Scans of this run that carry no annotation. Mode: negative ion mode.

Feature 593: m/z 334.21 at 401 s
334.21 100

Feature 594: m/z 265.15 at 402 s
265.15 100

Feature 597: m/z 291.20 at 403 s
291.20 100

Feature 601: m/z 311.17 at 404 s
198.03 9
311.17 100

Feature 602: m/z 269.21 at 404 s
269.21 100

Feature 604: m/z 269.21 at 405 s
269.21 100

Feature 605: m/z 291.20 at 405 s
291.20 100

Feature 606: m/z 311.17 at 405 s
188.94 9
311.17 100

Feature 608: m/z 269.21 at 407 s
225.22 6
269.21 100

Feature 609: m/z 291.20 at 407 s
291.20 100

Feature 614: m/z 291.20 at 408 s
291.20 100

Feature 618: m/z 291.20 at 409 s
291.20 100

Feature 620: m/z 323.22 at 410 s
219.17 56
305.21 100
306.22 60
323.17 56
323.22 50

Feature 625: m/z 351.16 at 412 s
291.20 40
311.17 100
351.22 71

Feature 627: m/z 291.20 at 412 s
291.20 100

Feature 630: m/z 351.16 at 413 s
291.20 47
311.17 20
351.22 100

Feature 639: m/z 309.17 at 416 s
122.98 9
183.01 8
198.93 4
221.07 3
288.63 3
309.18 100

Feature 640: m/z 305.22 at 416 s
219.09 11
305.22 100

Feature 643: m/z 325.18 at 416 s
116.07 12
325.15 18
325.18 100

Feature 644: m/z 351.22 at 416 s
311.17 29
351.22 100

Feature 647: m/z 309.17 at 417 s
183.01 5
184.02 5
209.76 2
309.17 100

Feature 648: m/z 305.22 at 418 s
305.16 3
305.22 100

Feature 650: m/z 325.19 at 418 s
197.03 31
325.15 16
325.19 100

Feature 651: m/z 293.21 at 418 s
113.10 29
221.15 72
293.19 27
293.21 100

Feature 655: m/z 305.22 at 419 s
305.19 2
305.22 100

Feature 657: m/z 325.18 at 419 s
197.03 9
325.18 100

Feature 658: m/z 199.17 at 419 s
199.17 100

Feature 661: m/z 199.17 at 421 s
199.17 100

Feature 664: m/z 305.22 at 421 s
120.40 4
305.22 100

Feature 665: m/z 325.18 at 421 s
197.02 6
325.14 6
325.18 100

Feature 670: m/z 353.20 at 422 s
291.20 13
353.20 100

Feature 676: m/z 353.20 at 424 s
261.80 5
353.20 100

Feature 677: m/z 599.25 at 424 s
303.01 100
381.17 59
423.18 59
581.23 74
599.24 56

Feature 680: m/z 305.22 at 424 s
219.08 4
305.22 100

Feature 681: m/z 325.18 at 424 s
183.01 8
325.14 3
325.18 100

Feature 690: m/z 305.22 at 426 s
305.22 100

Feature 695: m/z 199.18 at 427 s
199.17 100

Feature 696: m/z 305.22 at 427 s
305.22 100

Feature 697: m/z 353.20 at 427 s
353.20 100

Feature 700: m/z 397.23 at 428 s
337.18 7
397.23 100

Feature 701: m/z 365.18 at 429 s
305.21 92
365.17 100

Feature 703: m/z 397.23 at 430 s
126.67 6
217.96 9
397.23 100

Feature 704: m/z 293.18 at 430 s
236.11 6
293.18 100
293.22 8

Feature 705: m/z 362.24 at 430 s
362.24 100

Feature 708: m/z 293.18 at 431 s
293.18 100
293.22 4

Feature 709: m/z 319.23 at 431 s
319.23 100

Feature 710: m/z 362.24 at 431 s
362.24 100

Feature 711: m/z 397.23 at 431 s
397.23 100

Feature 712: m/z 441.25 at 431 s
126.90 16
319.23 19
441.25 100

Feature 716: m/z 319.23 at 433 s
231.02 3
319.23 100

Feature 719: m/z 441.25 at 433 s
319.23 23
334.90 27
441.25 100

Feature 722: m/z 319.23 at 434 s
319.23 100

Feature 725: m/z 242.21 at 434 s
212.20 77
240.19 100

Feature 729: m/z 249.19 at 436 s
249.19 100

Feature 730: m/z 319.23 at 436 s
134.11 3
319.23 100

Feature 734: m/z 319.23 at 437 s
319.23 100

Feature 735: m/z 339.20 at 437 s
339.20 100

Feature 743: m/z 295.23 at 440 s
111.08 6
295.23 100

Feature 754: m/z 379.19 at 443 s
319.23 97
339.20 100

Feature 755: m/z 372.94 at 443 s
114.93 100
116.92 65

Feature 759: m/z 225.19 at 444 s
225.19 100

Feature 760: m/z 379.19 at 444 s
319.23 100
339.14 54

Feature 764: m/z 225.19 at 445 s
137.10 78
225.18 100

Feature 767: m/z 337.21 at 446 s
183.01 30
337.21 100

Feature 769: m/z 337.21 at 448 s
337.21 100

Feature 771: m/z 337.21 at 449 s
337.21 100

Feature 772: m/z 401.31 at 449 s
319.23 40
339.20 100
340.20 35
401.31 76

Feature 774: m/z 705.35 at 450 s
126.90 23
179.04 13
705.35 100

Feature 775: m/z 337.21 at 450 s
337.21 100

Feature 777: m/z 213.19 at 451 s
213.18 100

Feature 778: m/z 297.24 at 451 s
221.07 9
297.19 18
297.24 100
297.45 7

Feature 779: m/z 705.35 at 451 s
126.91 44
253.69 29
321.23 28
705.35 100

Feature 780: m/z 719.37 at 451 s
126.91 75
337.20 23
719.37 100

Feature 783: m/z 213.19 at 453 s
170.84 21
213.19 100

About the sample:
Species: Asparagopsis taxiformis
MS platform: Bruker timsTOF
Sampling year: 2021
Material: gametophyte thalli
Time: Winter
Run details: temp: 20; sample source: sample; month: 12
Data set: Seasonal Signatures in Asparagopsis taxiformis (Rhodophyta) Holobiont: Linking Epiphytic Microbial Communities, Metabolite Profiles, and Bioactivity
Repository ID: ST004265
